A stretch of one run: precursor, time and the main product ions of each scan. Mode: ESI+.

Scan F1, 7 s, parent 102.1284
60.0460=9999, 60.0828=2137, 102.1259=7851

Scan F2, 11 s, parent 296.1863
149.0213=9999, 205.0832=1719, 279.1557=2007

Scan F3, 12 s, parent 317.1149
59.0617=570, 88.1121=329, 98.9757=670, 196.9165=376, 214.9549=544, 256.9641=7699
282.2521=681, 300.1624=405, 300.2635=393, 317.1155=9999

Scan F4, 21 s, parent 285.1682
120.9643=3454, 142.0838=1269, 155.0297=1383, 177.0419=768, 179.0372=1377, 186.9909=617
201.1194=909, 202.9665=9066, 229.1019=861, 285.1648=9999

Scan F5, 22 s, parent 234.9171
136.9389=9999, 234.9162=2531

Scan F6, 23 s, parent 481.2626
136.9397=9999, 218.9425=8197, 234.9178=2143, 284.9732=946, 300.9467=8293, 316.9203=9839
317.1153=2079, 382.9475=1892, 398.9252=1366, 481.2581=8427

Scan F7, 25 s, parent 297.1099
114.8922=205, 149.0237=2248, 150.0267=1758, 205.0838=287, 206.0891=536, 214.9636=269
265.1779=166, 279.1749=134, 280.1631=812, 297.1088=9999

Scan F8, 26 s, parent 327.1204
98.9844=163, 229.1393=214, 244.9017=167, 245.1175=161, 253.0838=240, 271.2014=153
295.1199=204, 309.1271=183, 310.2299=198, 327.1217=9999

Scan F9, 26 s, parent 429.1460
136.9384=153, 166.9490=253, 249.0273=193, 265.0286=149, 330.9581=334, 331.0312=146
331.1574=159, 347.1714=188, 411.1360=853, 429.1499=9999

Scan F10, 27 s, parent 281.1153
123.1154=1061, 149.0231=2474, 150.0252=3178, 151.0277=4235, 180.1364=333, 206.0860=288
207.0924=1215, 208.1302=2168, 264.1926=348, 281.1165=9999

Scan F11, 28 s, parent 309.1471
81.0712=541, 123.1168=4175, 170.1169=1116, 208.1666=724, 236.1632=9999, 292.2023=3473

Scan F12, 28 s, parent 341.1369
59.0611=297, 119.0859=242, 165.0636=211, 176.8748=247, 229.0419=199, 247.0477=206
253.0864=287, 253.1041=196, 281.1438=220, 341.1416=9999

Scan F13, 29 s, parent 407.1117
122.0673=1025, 270.1286=985, 309.1010=1192, 325.1841=1175, 372.2259=992, 372.2489=1337
376.2645=1445, 390.1909=9007, 390.2694=4887, 407.1109=9999

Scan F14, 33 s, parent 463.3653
88.1134=6225, 376.2599=1261, 463.3640=9999

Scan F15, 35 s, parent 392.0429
149.0251=6562, 150.0290=3137, 292.2122=2256, 302.1913=1424, 308.1948=2157, 343.2339=1601
357.2014=2925, 375.1480=1234, 375.2460=9999, 376.2598=9750

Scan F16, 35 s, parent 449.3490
74.0979=1238, 297.1484=56, 298.1380=54, 302.1889=67, 376.2629=1153, 432.1910=67
449.3499=9999

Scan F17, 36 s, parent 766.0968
374.2409=6680, 376.2568=9669, 390.2798=2923, 391.2786=9999, 398.2399=3939, 414.2212=2509
453.1872=4724, 454.1734=7619, 651.5427=6293, 749.5097=8773

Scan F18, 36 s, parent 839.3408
425.1376=1120, 453.1685=3545, 463.3652=8324, 464.3692=9999, 839.3400=670

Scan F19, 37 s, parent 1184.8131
434.3134=9999, 809.5660=4467, 1184.8156=2929

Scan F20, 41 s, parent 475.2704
59.0630=915, 60.0651=163, 100.1130=353, 119.0849=170, 376.2599=3852, 415.2089=766
416.2159=366, 475.2732=9999

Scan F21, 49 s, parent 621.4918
230.2478=8754, 343.2258=1086, 621.4920=9999

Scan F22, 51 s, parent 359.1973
59.0626=730, 105.0340=468, 163.0753=1454, 256.9644=526, 299.1593=454, 301.1404=870
341.1792=1808, 341.2095=397, 342.0976=2873, 359.2014=9999

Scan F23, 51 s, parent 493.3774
102.1283=1556, 184.0735=259, 351.1303=174, 364.1704=350, 374.2409=425, 392.2505=286
420.2372=234, 476.3045=746, 491.8049=129, 493.3747=9999

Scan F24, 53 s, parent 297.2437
149.0220=9521, 150.0262=9999, 183.1351=463, 205.0851=1237, 206.0888=2490, 279.2343=1632
280.1621=4379

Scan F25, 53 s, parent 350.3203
256.2639=729, 257.2699=596, 258.2688=1467, 277.1960=469, 333.2548=9999, 350.3182=9438

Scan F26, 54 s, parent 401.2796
59.0622=9999, 88.1105=424, 341.0966=537, 401.2847=4459

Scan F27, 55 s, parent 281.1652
121.0283=540, 122.0305=442, 123.0316=501, 149.0235=6323, 150.0263=9521, 151.0284=9999
206.0918=791, 207.0906=1904, 263.2362=846, 281.1659=4235

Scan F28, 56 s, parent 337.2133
59.0625=7270, 216.9504=386, 254.1546=294, 277.2375=345, 279.0839=356, 337.2146=9999

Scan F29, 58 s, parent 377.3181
123.1196=697, 217.0577=635, 238.1785=334, 256.9640=6010, 261.0448=466, 276.2328=417
303.1902=604, 304.2306=2676, 317.0203=714, 377.3153=9999

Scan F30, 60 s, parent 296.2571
149.0231=9999, 205.0854=1758, 279.1578=2261, 296.2560=8134

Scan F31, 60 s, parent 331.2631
91.0546=5219, 92.0582=2839, 149.0225=6733, 150.0258=4731, 205.0861=2047, 206.0880=2917
240.0746=719, 314.1474=9999, 331.2639=5248

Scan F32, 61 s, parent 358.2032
149.0231=897, 256.9647=4253, 291.2272=1372, 300.2785=1182, 309.2108=738, 309.2411=882
313.1425=1061, 341.0925=9999, 341.2672=1301, 358.1995=6303

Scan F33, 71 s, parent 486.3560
88.1126=3325, 299.1616=145, 314.2776=170, 399.2502=594, 433.3518=178, 437.3312=166
451.2628=140, 451.3703=198, 469.3033=143, 486.3568=9999

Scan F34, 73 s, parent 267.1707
80.9758=1541, 98.9855=9999, 109.1059=605, 155.0461=4296, 164.9532=2847, 183.0836=470
184.1428=1145, 184.1810=786, 211.1091=3003, 239.1905=896

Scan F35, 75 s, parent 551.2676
59.0624=909, 119.0842=123, 272.2542=186, 273.2650=206, 431.2580=154, 508.2297=174
534.2333=312, 534.2597=463, 542.8864=125, 551.2682=9999

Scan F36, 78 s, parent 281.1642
122.0319=427, 123.0329=433, 149.0224=4763, 150.0265=6567, 151.0275=9999, 205.0857=544
206.0926=586, 207.0915=1881, 281.1648=3059

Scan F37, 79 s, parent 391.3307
149.0223=9999, 167.0333=1221, 279.1591=870, 318.2437=2719, 391.3286=7665

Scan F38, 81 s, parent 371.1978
59.0618=9999, 111.0418=554, 129.0542=971, 321.2538=471, 330.1869=478, 335.2639=482
339.2514=726, 353.2713=2092, 353.3244=742, 371.2011=7265

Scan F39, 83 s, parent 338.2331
59.0627=9999, 60.0651=2292, 60.0828=2350, 149.0196=948, 177.1615=640, 289.1822=503
296.2080=982, 303.2306=901, 321.1892=928, 321.2680=861

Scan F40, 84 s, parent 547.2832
59.0615=1510, 184.0738=6871, 185.0766=2394, 292.2322=999, 404.2354=1103, 529.3596=1457
530.1697=684, 530.2079=2692, 530.3777=7829, 547.2883=9999

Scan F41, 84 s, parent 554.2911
184.0713=538, 413.2683=9999, 496.3385=1242, 554.2894=9115

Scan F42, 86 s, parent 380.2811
102.1269=9999, 195.1208=665, 251.0461=2229, 362.2906=723, 380.2776=2878

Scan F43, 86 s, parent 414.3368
161.1330=446, 253.1937=2010, 271.1520=925, 271.2057=632, 283.2429=1521, 379.2987=1565
397.3084=9999, 414.3308=7543

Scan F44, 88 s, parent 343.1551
59.0626=865, 105.0303=1330, 163.0746=4304, 301.1384=1086, 302.1418=9999, 307.2579=1032
308.2679=1809, 312.9970=1172, 325.2752=996, 326.2752=1994

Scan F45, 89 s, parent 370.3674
120.1002=213, 121.0641=368, 227.1280=1546, 317.2539=236, 335.2365=194, 338.2500=219
352.3260=199, 353.2447=162, 353.2646=299, 370.3673=9999

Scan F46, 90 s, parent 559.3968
59.0629=842, 71.0665=229, 281.2926=192, 292.1549=147, 416.2911=933, 418.2992=234
499.0888=256, 499.1929=256, 518.3316=260, 559.4001=9999

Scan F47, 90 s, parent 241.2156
54.9873=573, 98.9754=9999, 127.0843=605, 140.0009=4914, 158.9974=919, 159.0340=1305
180.9764=2561, 199.1104=499, 200.0233=625, 200.0617=986

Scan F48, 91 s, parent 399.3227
59.0632=2229, 199.0743=1631, 199.1478=1107, 296.2954=9999, 299.1620=2436, 317.1147=830
338.9552=1529, 338.9715=1999, 381.3195=3475, 399.3203=9360

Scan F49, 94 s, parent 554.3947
184.0729=1097, 478.3266=693, 496.3397=9999, 554.3935=1467

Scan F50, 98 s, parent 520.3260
104.1086=229, 105.0706=102, 249.1114=144, 315.2813=147, 317.2150=103, 460.2536=500
461.2567=2519, 503.2459=1030, 503.3097=133, 520.3269=9999

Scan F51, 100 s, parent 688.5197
89.0602=150, 133.0859=181, 184.0719=749, 397.2273=154, 483.3620=237, 503.3053=1061
628.3089=194, 653.4682=357, 671.5063=852, 688.5237=9999

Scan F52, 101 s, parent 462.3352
149.1329=624, 301.2175=9999, 318.2444=824, 319.2256=2416, 445.2968=1644

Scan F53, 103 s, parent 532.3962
88.1127=2934, 146.9815=1606, 327.2884=2653, 389.3019=370, 390.3090=359, 391.2888=7565
473.2657=8230, 497.3866=339, 532.4008=9999

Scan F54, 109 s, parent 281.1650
122.0312=517, 123.0331=525, 149.0230=5864, 150.0268=8085, 151.0281=9999, 205.0878=411
206.0877=752, 207.0927=1775, 281.1683=3979

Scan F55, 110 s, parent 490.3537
59.0610=394, 135.1183=349, 149.1328=600, 205.1998=635, 245.1579=361, 301.2173=8051
319.2237=995, 445.2897=504, 455.3412=1059, 490.3505=9999

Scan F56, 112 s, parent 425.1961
134.0896=320, 239.1503=722, 240.1505=423, 342.1568=253, 365.1920=392, 407.2508=505
407.3589=322, 408.2615=414, 408.3402=2152, 425.2006=9999

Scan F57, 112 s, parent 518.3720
159.0646=4350, 377.3079=1235, 381.3014=7529, 441.3173=2335, 457.2025=721, 459.2458=1134
501.3304=627, 501.3646=1380, 504.3450=1167, 518.3672=9999

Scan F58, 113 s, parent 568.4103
184.0731=1152, 492.3466=607, 510.3568=9999, 568.4126=1459

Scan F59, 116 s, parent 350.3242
119.0868=1455, 120.0869=1549, 151.0986=4167, 266.1668=906, 267.2456=727, 309.2460=782
315.2817=789, 333.2356=1623, 333.2594=1014, 333.3012=9999

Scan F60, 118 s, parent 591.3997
59.0627=410, 184.0733=358, 312.2566=330, 313.2306=220, 443.1949=425, 474.2674=237
533.3514=5053, 556.4147=330, 574.3849=348, 591.4037=9999

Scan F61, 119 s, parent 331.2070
59.0636=937, 91.0555=4521, 92.0562=1732, 92.0642=754, 149.0235=7333, 150.0256=3703
205.0858=1459, 206.0872=3296, 314.1475=9999, 316.1837=2234

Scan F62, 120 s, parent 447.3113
95.0853=597, 191.1054=456, 207.2105=499, 257.2304=516, 303.2320=9999, 321.2447=2135
395.3378=582, 412.3146=458, 413.3405=832, 447.3129=4626

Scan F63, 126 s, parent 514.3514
113.0597=331, 155.0108=191, 229.0456=478, 247.1329=320, 453.2978=3706, 454.3036=323
455.3076=225, 471.3085=1767, 496.3330=278, 514.3523=9999

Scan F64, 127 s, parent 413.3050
59.0621=229, 161.0949=241, 189.0924=260, 269.1500=216, 313.2566=350, 367.2511=256
367.3084=441, 377.2910=392, 395.2951=5400, 413.3089=9999

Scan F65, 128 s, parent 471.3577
59.0633=1709, 113.0581=180, 248.1392=224, 301.1374=219, 310.1667=464, 345.2389=176
351.1921=266, 411.2452=256, 454.2293=521, 471.3598=9999

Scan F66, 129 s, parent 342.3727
301.1414=9999, 301.2126=2807, 342.3716=5229

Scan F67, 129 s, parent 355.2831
295.1949=9999, 355.2808=7084

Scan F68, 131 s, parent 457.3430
59.0632=880, 295.1942=4754, 296.1966=9999, 337.2241=842, 355.2144=1033, 356.2214=2489
397.2809=964

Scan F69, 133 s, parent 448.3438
81.0712=864, 303.2382=830, 304.2371=2517, 367.3042=1323, 379.3081=672, 395.2950=1549
407.2747=835, 413.3042=5952, 431.3118=4211, 448.3473=9999

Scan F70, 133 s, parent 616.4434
343.1691=916, 425.3264=647, 441.3224=588, 453.3555=3022, 469.3362=690, 469.3610=784
556.4412=1526, 575.4254=834, 581.4016=2170, 616.4432=9999

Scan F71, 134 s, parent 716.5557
301.2109=813, 302.2176=407, 437.3118=218, 438.3030=177, 439.3416=308, 460.1966=234
503.3178=210, 656.4225=2008, 699.5254=816, 716.5482=9999

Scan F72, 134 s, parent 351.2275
127.0862=196, 152.1054=129, 302.2092=181, 308.1612=214, 310.1702=2478, 333.3158=222
334.2427=302, 334.2624=159, 334.3042=520, 351.2274=9999

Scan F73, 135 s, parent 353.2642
74.0988=228, 127.0858=186, 226.1589=213, 295.1961=3557, 335.2049=173, 335.2798=173
335.3002=389, 336.2626=173, 336.3248=389, 353.2668=9999

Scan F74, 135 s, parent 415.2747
295.1954=9999, 355.2148=1877, 355.2528=640, 397.3106=756

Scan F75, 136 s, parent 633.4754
377.1991=545, 573.3483=1116, 573.4194=9999

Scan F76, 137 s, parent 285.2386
59.0624=316, 102.0898=553, 142.0829=1110, 155.0318=2030, 201.1273=1243, 225.1392=657
229.0944=414, 267.1299=358, 268.2730=359, 285.2366=9999

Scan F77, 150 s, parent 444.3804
59.0628=1660, 311.2964=978, 395.3271=376, 399.3277=572, 403.2095=878, 409.3206=365
409.3529=638, 427.3483=647, 427.3825=647, 444.3817=9999

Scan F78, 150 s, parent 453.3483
59.0621=9999, 173.1315=1144, 239.1484=1314, 409.2583=1758, 417.3400=1144, 418.3402=1817
421.2676=1585, 421.2870=1764, 435.2788=1571, 436.3740=4114

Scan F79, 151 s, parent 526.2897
167.9784=390, 341.3061=265, 465.2347=4411, 508.3040=186, 526.2890=9999

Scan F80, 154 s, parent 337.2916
59.0628=9721, 337.2910=9999

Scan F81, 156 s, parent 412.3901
59.0630=3047, 353.2643=473, 359.3288=254, 371.2173=308, 376.3220=379, 377.3323=402
394.3292=285, 395.3160=459, 395.3494=632, 412.3923=9999

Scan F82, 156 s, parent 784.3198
649.2101=1142, 689.2425=825, 767.2901=9999, 784.3159=1676

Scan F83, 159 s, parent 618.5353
355.3352=601, 365.3207=1753, 383.3322=9999, 384.3329=1296, 401.3420=1284, 418.3722=3349
419.3723=477, 477.3607=878

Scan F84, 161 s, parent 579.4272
301.1407=9999, 570.9146=504, 579.4254=2439

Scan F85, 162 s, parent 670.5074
177.1154=157, 283.2608=2301, 392.2971=319, 529.3819=358, 610.2148=232, 635.4763=244
652.3842=659, 652.4180=267, 653.5003=1229, 670.5081=9999

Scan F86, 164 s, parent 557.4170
89.0603=395, 133.0863=607, 177.1099=465, 221.1382=213, 357.3409=260, 371.2179=199
372.2257=340, 548.9012=1764, 549.4051=648, 557.4203=9999

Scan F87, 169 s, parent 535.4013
89.0592=378, 133.0850=704, 177.1120=521, 221.1379=303, 363.1704=252, 406.2498=272
475.2948=460, 526.8882=2751, 527.3914=798, 535.4005=9999

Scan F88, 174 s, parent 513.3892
89.0606=531, 133.0844=773, 177.1104=428, 327.2020=540, 328.2059=551, 384.2321=375
496.3838=413, 504.8753=2106, 505.3796=701, 513.3956=9999

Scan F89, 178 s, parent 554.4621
104.1072=1586, 184.0722=1264, 223.0638=2470, 267.0006=2243, 281.0494=2097, 327.1970=1035
355.0735=6278, 371.1008=9233, 537.1426=1052, 537.4385=9999

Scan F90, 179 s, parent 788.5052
184.0717=2198, 364.2569=1166, 425.2590=1361, 603.5345=9999, 629.4679=1684, 647.4927=1235
752.4812=3218, 770.4987=7618, 771.5548=1318, 771.5907=4805

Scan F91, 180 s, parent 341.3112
59.0621=9504, 152.0619=1181, 165.0661=1779, 165.0773=1094, 209.0796=1231, 228.0903=3860
229.0432=1289, 291.1984=1090, 301.1424=9999, 324.1559=1151

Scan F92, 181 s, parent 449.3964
59.0621=9999, 431.3387=562

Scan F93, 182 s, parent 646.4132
183.1026=296, 302.1432=213, 341.3076=1109, 395.3145=534, 411.3199=261, 483.3750=241
505.3896=5195, 611.4532=215, 628.4072=266, 646.4071=9999

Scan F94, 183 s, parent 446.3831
59.0618=1640, 309.2181=1310, 309.2352=1122, 397.3094=1695, 405.2942=1284, 411.3267=1941
428.3444=1761, 429.3138=2644, 429.3744=4848, 446.3838=9999

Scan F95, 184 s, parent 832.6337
133.0858=85, 184.0719=315, 313.3088=100, 341.3048=76, 591.3554=82, 691.5023=87
769.6688=89, 814.5494=1039, 815.6087=714, 832.6330=9999

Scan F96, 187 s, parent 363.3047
253.2504=404, 254.2554=1970, 272.2678=530, 328.2930=9999, 346.3042=6088

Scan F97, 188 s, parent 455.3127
59.0621=355, 301.1465=130, 395.0880=98, 397.3108=140, 397.3365=140, 413.2801=248
414.2694=2281, 423.2843=111, 437.3626=167, 455.3180=9999

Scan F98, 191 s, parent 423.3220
156.9808=174, 173.0174=177, 323.2249=376, 341.1984=1572, 382.2303=711, 382.2691=149
391.3221=236, 406.3628=356, 406.3956=193, 423.3197=9999

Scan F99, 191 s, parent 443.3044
256.2646=666, 309.2102=4133, 323.2271=9999, 383.2497=2073, 383.2863=590, 425.3766=2197

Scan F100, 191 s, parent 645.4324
301.1398=9999, 367.2849=1238

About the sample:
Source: Mus musculus
Material: macrophages
Genotype: wild type
Method: QTOF positive mode
Treatment: BSA (control)
Dataset: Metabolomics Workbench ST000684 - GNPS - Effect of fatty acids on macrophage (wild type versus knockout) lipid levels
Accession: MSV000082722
